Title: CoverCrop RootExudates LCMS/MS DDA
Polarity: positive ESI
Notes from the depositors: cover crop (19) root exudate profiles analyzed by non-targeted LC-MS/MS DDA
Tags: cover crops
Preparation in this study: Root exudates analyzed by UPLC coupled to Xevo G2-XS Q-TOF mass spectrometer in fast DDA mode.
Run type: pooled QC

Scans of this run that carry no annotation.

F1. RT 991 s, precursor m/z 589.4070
111.1219   100.0, 158.9561   54.0, 254.9848   67.6, 259.9174   56.7, 260.9266   54.0, 262.9638   75.7, 270.2537   78.4, 301.1730   54.0, 317.0928   56.7, 325.9633   51.3, 335.0027   48.7, 407.1478   67.6, 440.9594   51.3, 483.0985   70.3, 572.5385   75.7

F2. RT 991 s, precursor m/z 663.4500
317.9405   87.8, 341.0260   43.9, 362.9340   48.8, 373.9690   43.9, 441.2806   56.1, 460.9237   51.2, 539.5287   70.7, 607.3853   63.4, 611.4396   100.0, 645.9105   58.5

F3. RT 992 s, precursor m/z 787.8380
226.9543   79.3, 253.0691   36.4, 312.0323   11.0, 362.9373   17.1, 368.8737   19.8, 379.9160   18.3, 379.9286   12.6, 430.9142   23.1, 430.9295   14.9, 447.8946   20.4, 447.9128   100.0, 448.9048   10.5, 503.3392   11.0, 515.8985   27.0, 582.8929   15.4, 583.8754   46.3, 747.9832   16.5, 752.2656   14.9, 754.2574   12.1, 771.5164   11.6, 772.2733   18.2, 775.5222   16.0

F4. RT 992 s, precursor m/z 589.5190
107.9638   60.0, 189.0486   63.3, 220.9326   83.3, 220.9446   80.0, 224.9376   60.0, 228.2659   80.0, 272.9438   66.7, 288.9200   83.3, 296.0894   60.0, 313.1544   60.0, 318.9579   80.0, 327.8898   100.0, 350.8937   76.7, 390.9692   83.3, 402.9057   60.0, 403.0317   60.0, 408.9945   63.3, 433.0229   60.0, 437.3024   66.7, 522.0074   76.7, 523.0459   90.0

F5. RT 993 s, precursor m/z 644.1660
268.0628   15.5, 304.8955   8.2, 304.9085   3.1, 309.0859   7.6, 309.1040   5.1, 356.9960   28.1, 398.0242   100.0, 399.0200   13.8, 400.0091   4.2, 400.0322   7.8, 521.0735   3.6, 521.1057   26.8, 522.0963   4.6, 522.1111   3.1, 522.7142   4.3, 523.1050   4.9

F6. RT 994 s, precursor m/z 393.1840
84.9624   8.2, 142.9482   7.7, 214.0957   6.2, 245.8145   6.2, 267.3352   9.7, 277.3363   10.9, 282.8761   51.7, 289.8250   5.9, 293.8213   17.6, 294.8199   13.1, 296.8186   6.4, 306.7971   6.2, 310.8488   21.9, 310.8709   100.0, 310.9043   16.1, 311.3011   8.2, 312.8428   14.6, 312.8520   7.7, 322.2340   7.4, 334.8497   50.8, 335.8347   12.4, 369.7901   15.8

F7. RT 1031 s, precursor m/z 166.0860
77.0359   5.5, 84.9595   100.0, 87.0186   3.4, 91.0564   15.6, 100.9890   3.5, 103.0555   3.8, 105.0321   4.1, 121.0609   13.0, 121.0693   3.2, 121.0847   3.2, 125.0717   3.1

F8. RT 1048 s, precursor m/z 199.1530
55.9331   14.3, 56.0508   5.5, 71.9309   19.2, 71.9392   6.4, 72.9376   11.6, 72.9946   10.9, 89.9396   40.5, 94.9503   12.2, 96.9586   22.3, 96.9642   27.6, 113.9674   7.6, 116.9283   5.5, 116.9736   11.2, 117.9305   29.0, 117.9403   100.0, 121.9536   6.7, 124.8999   12.2, 126.9499   5.8, 137.9661   5.5, 142.9034   27.4, 142.9456   5.8, 155.0968   14.9

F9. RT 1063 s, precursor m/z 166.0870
84.0493   3.0, 84.9366   3.6, 84.9608   100.0, 91.0545   10.6, 102.0132   3.8, 103.0589   14.6, 121.0657   6.8, 121.0865   5.4, 131.0038   4.5

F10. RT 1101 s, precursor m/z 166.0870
77.0415   10.9, 84.9604   100.0, 91.0559   5.9, 103.0525   5.7, 103.0606   6.9, 104.0575   9.9, 109.0659   3.3, 121.0324   3.2, 121.0660   10.7

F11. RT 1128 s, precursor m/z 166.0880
77.0383   8.4, 77.0430   4.0, 79.0552   3.1, 84.9578   100.0, 84.9643   93.7, 91.0559   17.3, 92.0577   4.4, 93.0682   3.4, 96.0631   3.9, 103.0540   3.9, 103.0579   9.5, 107.9113   3.3, 120.0452   3.4, 121.0603   7.2, 121.0663   12.0, 124.0887   5.6

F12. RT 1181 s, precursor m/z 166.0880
77.0363   3.1, 84.9593   100.0, 84.9677   17.2, 93.0705   16.1, 103.0543   6.4
